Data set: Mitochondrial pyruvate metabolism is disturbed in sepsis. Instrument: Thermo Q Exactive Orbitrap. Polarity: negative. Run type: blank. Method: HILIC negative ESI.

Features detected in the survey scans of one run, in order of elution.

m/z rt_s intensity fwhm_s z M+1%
344.279 1813 3.5e5 5 - -
406.289 1813 3.4e5 6 - -
425.256 1814 4.3e6 10 1 25
393.310 1814 1.7e6 15 - -
424.353 1814 3.7e5 9 - -
686.539 1814 1.6e6 13 - -
402.312 1814 6.9e5 14 - -
388.284 1814 4.9e5 13 - -
382.269 1814 3.5e5 10 - -
393.292 1815 8.0e5 12 - -
528.438 1815 3.6e5 40 - -
142.124 1816 3.5e6 17 - -
197.154 1816 1.6e6 13 - -
370.342 1816 7.5e5 15 - -
394.314 1816 4.1e5 13 - -
436.267 1816 3.7e5 9 - -
356.270 1816 3.7e5 11 - -
290.175 1816 3.4e5 10 - -
430.364 1816 2.7e6 15 1 25
319.226 1816 1.4e6 15 1 20
99.009 1816 8.5e5 11 - -
345.193 1816 7.0e5 13 - -
407.267 1816 4.8e5 11 - -
384.253 1816 4.8e5 11 - -
700.555 1816 4.8e5 12 - -
454.283 1816 4.3e5 9 - -
442.291 1816 4.2e5 10 - -
172.134 1816 3.5e5 20 - -
800.624 1816 3.4e5 10 - -
559.308 1816 3.3e5 21 - -
418.306 1817 6.8e5 11 - -
610.480 1817 6.3e5 47 - -
478.328 1817 6.1e5 12 - -
426.369 1817 5.6e5 45 - -
341.279 1817 4.4e5 43 - -
431.312 1817 1.0e6 18 - -
407.309 1817 3.6e5 11 - -
256.155 1817 3.3e5 67 - -
469.284 1818 2.2e6 11 1 27
114.092 1818 1.6e6 21 - -
251.201 1819 1.7e6 13 1 17
115.921 1819 6.8e5 3 - -
212.069 1819 5.4e5 207 - -
487.354 1819 5.3e5 25 - -
213.074 1819 4.4e5 5 - -
356.278 1820 3.7e5 29 - -
304.227 1820 7.9e5 18 - -
220.146 1820 4.3e5 15 - -
379.295 1820 3.2e5 24 - -
513.310 1821 1.3e6 10 1 26
301.165 1821 3.6e5 10 - -
219.143 1822 3.5e5 48 - -
86.061 1822 3.3e5 14 - -
213.074 1823 4.4e5 5 - -
407.282 1823 3.3e5 68 - -
239.201 1824 2.1e6 17 1 17
557.337 1824 6.1e5 11 - -
512.407 1824 4.1e5 13 - -
391.273 1824 2.7e6 34 - -
368.327 1824 2.1e6 21 1 21
196.170 1824 1.7e6 21 - -
406.270 1824 1.2e6 13 - -
321.209 1824 9.8e5 11 - -
139.076 1824 9.2e5 20 - -
361.185 1824 4.9e5 13 - -
254.175 1824 3.6e5 29 - -
364.320 1824 3.6e5 9 - -
479.421 1824 3.5e5 24 - -
428.348 1825 3.9e6 14 - -
346.248 1825 1.9e6 12 1 26
393.293 1825 8.6e5 11 - -
272.222 1825 7.1e5 13 - -
404.304 1825 7.1e5 21 - -
497.415 1825 5.7e5 18 - -
100.040 1825 3.2e5 25 - -
558.449 1825 3.2e5 45 - -
416.300 1825 1.7e6 24 - -
469.328 1825 3.5e5 16 - -
228.216 1826 7.9e5 17 - -
212.080 1826 3.9e5 5 - -
367.295 1826 3.7e5 17 - -
471.343 1826 3.4e5 21 - -
429.352 1826 9.4e5 14 - -
366.311 1826 4.1e5 11 - -
601.363 1826 3.7e5 9 - -
403.272 1827 1.8e6 15 1 23
510.500 1827 3.7e5 20 - -
557.474 1827 3.7e5 37 - -
415.316 1828 1.4e7 29 1 23
158.119 1828 9.8e6 42 - -
254.370 1828 7.5e6 2 - -
227.212 1828 5.8e6 16 - -
496.411 1828 1.9e6 17 - -
401.301 1828 1.4e6 61 1 24
393.269 1828 8.5e5 37 - -
419.282 1828 6.4e5 151 - -
392.256 1828 3.6e5 22 - -
181.051 1828 3.4e5 3 - -
414.341 1828 3.4e5 13 - -
524.443 1828 3.3e5 24 - -
